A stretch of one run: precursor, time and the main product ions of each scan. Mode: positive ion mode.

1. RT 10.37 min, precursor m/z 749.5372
above 25% of base peak: [749.5372]
below 5%: [184.0732]

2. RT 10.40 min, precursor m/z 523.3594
above 25% of base peak: [523.3588]
5-25%: [481.2462]
below 5%: [521.3559]

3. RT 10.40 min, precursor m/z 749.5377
above 25% of base peak: [749.5374]
below 5%: [748.5227]

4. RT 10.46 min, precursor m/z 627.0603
above 25% of base peak: [627.0597]
5-25%: [133.0853; 166.0905; 613.3408; 377.2106; 210.1158; 188.1038; 144.0765; 333.1893; 177.1129; 221.1375]
below 5%: [289.1616]

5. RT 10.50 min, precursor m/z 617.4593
above 25% of base peak: [617.4592]

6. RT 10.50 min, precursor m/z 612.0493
above 25% of base peak: [612.0491]
5-25%: [177.1127; 133.0854; 144.0754; 221.1366; 595.4767; 188.1034; 333.1864; 371.2334; 377.2111; 375.1989; 569.3119; 421.2394; 378.2153; 134.0893]
below 5%: [166.0903; 289.1656; 465.2619]

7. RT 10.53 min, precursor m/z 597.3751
above 25% of base peak: [597.3736]
5-25%: [177.1117; 166.0899; 144.0768; 188.1030; 133.0852; 525.2876; 377.2146; 333.1861; 221.1380; 289.1573; 507.2790; 210.1171; 421.2446]
below 5%: [254.1414]

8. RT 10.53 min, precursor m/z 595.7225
above 25% of base peak: [166.0886; 177.1103; 144.0766; 133.0857; 421.2437; 221.1366; 419.2233; 188.1009; 377.2120; 569.3102; 210.1136; 333.1903; 265.1617; 513.3788; 515.3616; 232.1268; 179.1209]

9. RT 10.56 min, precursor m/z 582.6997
above 25% of base peak: [582.6997]
5-25%: [133.0850; 177.1114; 166.0897; 144.0771; 421.2425; 333.1884; 569.3147; 188.1010; 377.2134]
below 5%: [375.2005; 463.2469; 179.1142; 221.1389; 419.2309; 485.3367]

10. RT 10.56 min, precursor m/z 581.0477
above 25% of base peak: [177.1120; 133.0846; 166.0904; 377.2181; 144.0760; 188.1024; 419.2244; 333.1866; 569.3098; 210.1146; 221.1397; 471.3225; 331.1733; 531.3516; 254.1438]
5-25%: [124.0791; 421.2393; 501.3374]

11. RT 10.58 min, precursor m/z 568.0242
above 25% of base peak: [568.0233; 144.0757]
5-25%: [133.0845; 377.2123; 177.1129; 210.1153; 333.1855; 221.1397; 166.0892; 331.1710; 309.1922; 419.2196; 289.1625; 188.1035; 465.2655]

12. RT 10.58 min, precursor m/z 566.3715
above 25% of base peak: [177.1116; 133.0849; 144.0753; 377.2141; 188.1013; 166.0888; 333.1910; 525.2788; 254.1369]
5-25%: [199.0951; 221.1377; 421.2415; 457.3121; 463.2499]

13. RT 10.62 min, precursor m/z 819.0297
above 25% of base peak: [819.0311]
5-25%: [166.0895; 144.0761; 133.0844; 177.1116]
below 5%: [188.1047; 336.7622; 816.0480; 210.1129; 557.4003]

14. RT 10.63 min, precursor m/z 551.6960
above 25% of base peak: [133.0861; 177.1103; 377.2126; 421.2399; 333.1893; 144.0770; 429.3159]

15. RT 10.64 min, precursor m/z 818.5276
above 25% of base peak: [818.5269]
5-25%: [144.0792; 177.1138; 188.1008; 166.0932; 133.0856; 333.1885]

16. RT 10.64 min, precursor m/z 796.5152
above 25% of base peak: [796.5139]
5-25%: [177.1124]
below 5%: [133.0867; 166.0892; 144.0754; 188.1022; 221.1388; 210.1173; 377.2104; 421.2387; 184.0705; 333.1884; 385.3658; 232.1317; 253.2886; 794.0374; 794.5392; 789.4461]

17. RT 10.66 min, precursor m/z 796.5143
above 25% of base peak: [796.5140]
5-25%: [144.0754; 177.1116]
below 5%: [133.0854; 789.4377; 188.1038; 421.2329; 794.5509; 166.0882; 377.2162; 333.1867]

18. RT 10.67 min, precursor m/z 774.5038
above 25% of base peak: [774.5015]
5-25%: [144.0770; 166.0896]
below 5%: [177.1126; 133.0854; 421.2398; 377.2122; 221.1380; 188.1021; 184.0746; 333.1902; 276.1588; 772.5326; 232.1273; 527.3976; 727.4088; 463.2455; 210.1149; 499.3621]

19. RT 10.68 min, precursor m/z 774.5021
above 25% of base peak: [774.5029]
5-25%: [144.0760; 177.1112]
below 5%: [166.0887; 133.0861; 377.2163; 184.0724; 221.1371; 421.2393; 210.1167; 333.1870; 772.0225; 117.0911; 188.1028; 463.2535; 772.5195; 499.3605; 567.2944; 419.2246; 457.3132; 232.1302; 427.3055; 375.1928; 289.1644]

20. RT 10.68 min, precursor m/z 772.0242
above 25% of base peak: [177.1123; 144.0773; 166.0897; 133.0866; 188.1023; 221.1396; 333.1866; 377.2145; 210.1134; 232.1309; 265.1657; 421.2386]
5-25%: [184.0730; 419.2271; 378.2129; 331.1783; 289.1617; 543.3860; 499.3589; 254.1430; 746.4208; 772.0138; 763.4999; 222.1440]

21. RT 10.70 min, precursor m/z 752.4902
above 25% of base peak: [752.4903]
below 5%: [144.0756; 166.0912; 133.0861; 177.1127; 377.2148; 333.1878; 210.1151; 221.1379; 701.3960; 188.1017; 378.2172; 543.3875; 232.1266; 745.4169; 421.2390; 463.2488; 254.1443; 441.3133; 419.2269; 465.2611; 557.3963; 117.0924; 375.2014; 499.3528; 485.3447; 595.3344; 750.4990]

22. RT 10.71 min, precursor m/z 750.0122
above 25% of base peak: [166.0893; 133.0856; 177.1126; 144.0757; 188.1037; 210.1162; 333.1886; 377.2156]
5-25%: [421.2392; 254.1398; 745.4205; 750.0121; 232.1319; 499.3704; 341.3411; 221.1398; 375.1976; 463.2505; 102.0670; 471.3280; 131.0744; 746.4163; 289.1612; 265.1625]

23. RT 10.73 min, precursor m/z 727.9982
above 25% of base peak: [144.0758; 133.0853; 177.1121; 166.0892; 188.1025; 377.2124; 221.1393; 421.2386; 265.1643; 210.1164]
5-25%: [333.1878; 232.1302; 341.3408; 727.9995; 314.2419; 463.2520; 131.0696; 222.1425; 435.2184; 155.0956; 117.0907; 595.3308; 422.2481; 175.0954]

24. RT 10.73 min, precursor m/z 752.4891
above 25% of base peak: [752.4904]
5-25%: [177.1122; 133.0862; 144.0769]
below 5%: [166.0892; 421.2393; 188.1064; 750.5067; 377.2123; 333.1898; 210.1140; 221.1353; 232.1313; 419.2297; 747.4368]

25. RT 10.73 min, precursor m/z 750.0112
above 25% of base peak: [177.1112; 133.0853; 166.0890; 747.5203; 144.0759; 188.1048; 377.2169; 221.1387; 333.1898; 210.1178]
5-25%: [421.2336]

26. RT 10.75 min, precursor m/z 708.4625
above 25% of base peak: [708.4623]
below 5%: [133.0859; 144.0762; 166.0898; 177.1120; 188.1002; 210.1166; 377.2144; 333.1881; 421.2393; 221.1367; 706.4962; 463.2566; 289.1613; 701.3976; 232.1251; 557.4113; 336.2562; 97.1029; 311.2930]

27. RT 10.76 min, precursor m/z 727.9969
above 25% of base peak: [177.1119; 133.0852; 144.0758; 166.0902; 421.2408; 377.2128; 188.1028; 221.1364; 210.1167; 311.2926]
5-25%: [134.0873; 333.1895; 378.2176; 178.1143; 419.2220; 457.3143; 375.2013]

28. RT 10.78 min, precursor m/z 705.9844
above 25% of base peak: [703.4948; 133.0856; 177.1113; 144.0768; 166.0892; 188.1020]
5-25%: [221.1370; 377.2127; 333.1900; 210.1137; 421.2383; 254.1418; 124.0810; 289.1618; 419.2341; 469.3476; 705.9911; 331.1721; 184.0735; 435.2181; 657.3694; 199.1241; 134.0934]

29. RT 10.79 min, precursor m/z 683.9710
above 25% of base peak: [133.0855; 144.0750; 177.1120; 166.0894; 377.2150; 221.1413; 421.2406; 333.1860; 188.1025]
5-25%: [681.4366; 378.2187; 199.0933; 680.4396; 657.3684; 210.1151; 289.1602; 419.2283; 283.2604; 124.0821; 287.1472; 457.3128; 471.3338; 265.1649; 683.9730; 131.0714; 232.1231]

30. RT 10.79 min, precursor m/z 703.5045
above 25% of base peak: [703.4965; 133.0846]
5-25%: [177.1117; 144.0756; 166.0886; 221.1391; 377.2170; 333.1872; 188.1022; 155.1007; 421.2429]
below 5%: [210.1145; 117.0893; 700.4719; 529.3653; 657.3793]

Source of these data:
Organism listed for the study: Homo sapiens
MS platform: maXis
Material: child mattress dust
Health: no asthma
Study: Mattress Dust
